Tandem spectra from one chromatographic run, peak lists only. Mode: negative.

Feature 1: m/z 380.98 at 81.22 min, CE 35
118.82 999
169.00 455
180.83 177
230.91 706
291.04 106
312.50 90
321.53 59
334.32 61
337.25 94
350.93 61
361.22 52
363.00 171
365.50 49
381.08 106

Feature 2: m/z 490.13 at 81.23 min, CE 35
443.34 26
452.16 23
454.29 999
472.55 25

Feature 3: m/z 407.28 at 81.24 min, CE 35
310.99 53
329.35 51
343.37 73
361.13 44
389.36 999

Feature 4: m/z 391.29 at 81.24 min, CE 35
309.13 43
311.17 24
325.02 36
327.37 208
329.30 29
337.11 59
345.20 999
347.33 32
353.59 30
356.05 31
359.42 55
373.28 514
374.18 69
375.25 73

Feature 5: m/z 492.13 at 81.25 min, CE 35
445.38 104
446.34 28
454.18 403
455.29 399
456.26 999
473.45 31

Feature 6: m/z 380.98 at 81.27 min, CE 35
118.97 655
169.03 999
181.11 125
201.14 75
231.06 440
281.08 58
313.18 66
319.21 48
334.89 107
337.70 238
344.90 91
362.28 120
363.14 238
381.06 264

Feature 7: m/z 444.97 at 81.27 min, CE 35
381.07 999

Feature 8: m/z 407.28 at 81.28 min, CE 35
311.03 43
329.32 30
343.44 113
361.35 44
389.38 999

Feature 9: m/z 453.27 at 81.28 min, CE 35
407.42 999
435.17 62

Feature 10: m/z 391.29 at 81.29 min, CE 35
163.23 24
185.30 28
199.24 35
305.10 34
327.35 297
329.11 60
337.14 25
345.32 999
347.35 41
353.15 54
355.18 90
373.36 549
375.49 24
391.50 43

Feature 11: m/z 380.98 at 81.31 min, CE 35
119.05 812
158.99 62
168.95 666
169.96 106
172.98 47
180.97 66
192.93 44
226.35 49
230.89 999
274.92 72
323.45 181
335.26 76
344.30 245
381.09 106

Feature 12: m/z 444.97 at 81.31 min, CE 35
381.02 999

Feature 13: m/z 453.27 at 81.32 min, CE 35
407.37 999
435.12 57

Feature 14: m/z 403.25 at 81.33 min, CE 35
154.92 24
293.16 41
309.19 45
313.24 25
341.36 571
347.41 21
359.21 999
361.15 49
369.22 49
378.90 24
381.67 26
387.31 696
389.45 35
390.11 24

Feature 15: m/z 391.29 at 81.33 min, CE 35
207.09 27
214.23 21
221.00 22
288.81 23
296.17 30
306.03 26
327.23 333
337.35 97
345.22 999
346.86 25
364.17 27
373.37 450
374.28 56

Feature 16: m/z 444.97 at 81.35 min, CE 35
381.09 999

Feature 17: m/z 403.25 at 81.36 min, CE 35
139.08 38
229.27 26
255.22 29
259.16 24
306.88 28
339.28 647
357.20 999
357.97 24
359.21 108
367.22 51
385.22 319
385.92 41
387.46 173
397.34 58

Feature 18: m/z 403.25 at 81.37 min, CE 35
219.07 24
290.96 23
293.90 30
301.18 25
337.08 29
341.39 405
359.22 999
361.93 24
369.26 37
384.13 36
387.34 544
388.29 24
389.43 40

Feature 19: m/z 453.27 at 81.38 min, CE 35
407.33 999
435.10 58

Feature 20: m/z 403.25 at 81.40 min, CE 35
150.98 40
191.06 29
275.33 39
285.30 46
335.11 26
339.39 999
341.20 49
351.30 30
357.17 774
357.86 27
359.20 37
366.97 57
385.14 341
387.56 121

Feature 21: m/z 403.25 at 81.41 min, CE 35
341.31 350
359.32 999
361.11 45
367.16 23
369.39 21
387.34 584
389.43 47

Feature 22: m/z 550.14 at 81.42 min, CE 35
167.13 29
201.81 185
219.91 419
400.11 68
423.85 27
454.29 999
504.13 63
505.55 42
508.55 45
512.09 31
514.25 245
521.05 34
532.30 125
532.95 84

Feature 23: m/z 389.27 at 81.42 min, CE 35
171.15 41
191.15 24
205.16 56
343.27 100
344.98 27
371.27 999
372.38 130
373.48 105
389.29 26

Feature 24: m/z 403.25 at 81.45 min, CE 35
158.75 32
219.07 53
269.38 22
335.23 26
339.32 902
341.19 25
357.22 999
359.33 70
367.44 33
369.33 48
375.73 47
385.19 546
385.84 46
387.42 115

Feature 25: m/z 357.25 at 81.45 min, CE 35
199.20 32
243.21 52
257.29 71
271.22 35
285.27 65
297.23 46
299.25 31
313.34 53
315.27 38
321.43 54
323.24 191
339.27 999
339.90 28
341.21 88

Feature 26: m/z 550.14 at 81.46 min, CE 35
201.83 68
219.93 957
294.03 28
414.03 32
427.65 36
454.22 999
460.02 38
505.46 46
506.43 45
512.11 70
514.20 320
531.75 56
532.71 53
547.00 27

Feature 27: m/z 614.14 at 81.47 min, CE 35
232.93 303
235.32 345
371.43 249
522.35 234
526.84 345
546.28 322
550.04 308
567.41 334
568.66 999
570.16 382
576.62 210
595.17 480
596.27 584
605.23 483

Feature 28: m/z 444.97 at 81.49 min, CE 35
381.08 610
382.05 999
399.27 24
428.34 21

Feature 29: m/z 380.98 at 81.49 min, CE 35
118.95 313
119.95 139
168.99 760
182.10 263
231.54 198
243.96 153
287.24 179
305.45 292
314.11 350
320.44 191
336.03 348
336.66 157
363.86 999
364.76 251

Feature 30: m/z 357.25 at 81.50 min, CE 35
200.98 23
215.13 23
243.19 27
256.92 25
259.29 24
263.16 31
271.14 29
273.25 42
285.26 46
313.07 35
321.11 23
323.26 140
339.32 999
341.33 132

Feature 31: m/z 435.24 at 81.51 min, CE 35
128.94 199
165.12 185
179.26 196
241.48 204
242.17 694
321.31 599
363.34 285
365.57 471
371.34 226
389.02 802
391.98 392
399.42 253
416.03 383
417.00 999

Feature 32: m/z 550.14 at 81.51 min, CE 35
201.90 133
219.93 558
453.26 21
454.28 999
487.37 43
504.08 73
505.36 62
506.13 62
512.45 44
514.18 332
531.27 29
532.24 148
535.34 64
536.26 43

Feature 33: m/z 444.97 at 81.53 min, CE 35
381.02 465
382.05 999
399.33 34
409.96 27
427.56 28

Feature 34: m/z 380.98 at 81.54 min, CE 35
119.10 115
120.06 143
168.99 149
223.31 162
232.27 167
282.07 173
301.35 124
309.00 212
337.21 179
346.01 111
363.52 999
364.41 119
365.07 294
381.12 322

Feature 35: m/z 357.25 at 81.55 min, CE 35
229.13 38
242.98 55
257.09 45
271.26 43
285.32 60
299.27 32
313.28 26
315.42 43
323.28 194
339.30 999
340.14 20
341.38 136

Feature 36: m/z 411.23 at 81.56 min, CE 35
281.33 238
317.56 197
332.29 251
339.39 999
349.42 179
353.87 173
357.33 707
373.21 215
387.69 354
392.53 193
393.17 817
395.29 447
396.21 293
411.07 287

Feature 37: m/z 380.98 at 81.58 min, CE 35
119.04 483
209.11 313
232.27 201
311.99 318
313.39 189
328.32 233
333.60 183
336.09 999
345.15 319
354.42 272
359.77 386
362.98 700
364.01 615
365.47 257

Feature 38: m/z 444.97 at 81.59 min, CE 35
381.11 235
382.03 999
401.34 32
427.84 46

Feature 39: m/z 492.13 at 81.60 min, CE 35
445.42 89
446.39 28
454.14 332
455.12 177
456.26 999
467.14 21
473.47 47
474.39 59

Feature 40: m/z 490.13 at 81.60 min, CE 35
443.25 21
444.23 30
454.18 999
472.72 36

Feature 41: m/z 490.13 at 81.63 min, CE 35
325.48 37
443.46 54
452.39 55
454.32 999
471.96 39

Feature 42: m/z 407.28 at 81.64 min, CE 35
310.98 70
329.31 35
343.40 128
361.10 50
389.33 999

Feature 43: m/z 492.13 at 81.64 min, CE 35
445.27 60
446.18 60
454.29 332
455.33 200
456.28 999
474.02 25

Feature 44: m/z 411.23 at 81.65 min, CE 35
321.33 90
323.31 121
331.34 73
339.44 999
343.10 223
357.31 722
364.50 266
367.08 660
375.24 263
390.69 179
392.50 529
393.41 443
395.17 92
402.61 253

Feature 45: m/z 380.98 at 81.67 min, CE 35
118.99 999
168.91 757
214.22 80
230.91 730
287.31 85
294.26 94
319.24 88
331.00 89
334.96 155
337.23 119
344.92 166
362.23 121
363.12 364
381.06 254

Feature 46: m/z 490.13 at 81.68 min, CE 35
443.32 22
452.24 32
454.20 999

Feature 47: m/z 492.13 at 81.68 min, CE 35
293.13 30
445.33 115
446.43 46
454.27 645
455.38 433
456.39 999
474.08 41
475.03 29

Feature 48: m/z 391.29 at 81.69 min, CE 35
164.84 25
281.43 24
323.14 33
327.28 244
329.33 32
337.19 134
345.19 999
347.30 81
348.08 28
355.20 51
355.87 27
373.33 400
375.46 30
382.53 28

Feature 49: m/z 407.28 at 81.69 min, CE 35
310.92 41
329.35 52
343.33 126
361.33 41
389.39 999

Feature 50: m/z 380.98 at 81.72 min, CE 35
118.95 545
168.93 964
180.92 95
230.97 999
267.21 78
297.53 72
301.35 65
331.05 82
343.88 80
355.93 77
362.36 118
363.09 171
371.61 164
381.18 215

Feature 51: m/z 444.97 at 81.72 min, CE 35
381.04 999

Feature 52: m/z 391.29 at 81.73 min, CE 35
301.04 22
323.22 24
327.40 283
337.28 61
345.30 999
347.16 40
373.34 349
374.35 55
375.54 46

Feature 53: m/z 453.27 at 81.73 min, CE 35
407.35 999
409.15 24
434.96 50

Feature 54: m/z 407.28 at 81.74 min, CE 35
310.94 71
329.36 65
343.50 137
361.11 54
389.34 999

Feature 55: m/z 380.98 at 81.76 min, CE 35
118.87 999
169.03 607
231.08 662
267.47 68
293.19 98
325.95 92
330.97 94
335.03 142
337.31 204
345.33 150
352.39 82
361.21 177
362.60 394
363.63 118

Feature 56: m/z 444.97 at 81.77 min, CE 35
381.04 999

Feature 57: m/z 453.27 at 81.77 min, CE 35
407.36 999
435.22 34

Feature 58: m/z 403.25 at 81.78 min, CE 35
341.39 368
343.45 49
348.24 20
359.27 999
369.33 21
385.40 21
387.31 559
388.23 20
389.45 39

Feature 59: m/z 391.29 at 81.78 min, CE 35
204.98 28
327.43 205
337.29 106
345.27 999
347.10 37
359.02 28
363.03 27
373.21 179
373.95 20
374.66 47
375.53 20

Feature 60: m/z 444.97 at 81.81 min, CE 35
381.14 999

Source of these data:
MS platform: LTQ-FT (Thermo Fisher Scientific)
Run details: blank injection
Data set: LC-MS analysis of parsley
Repository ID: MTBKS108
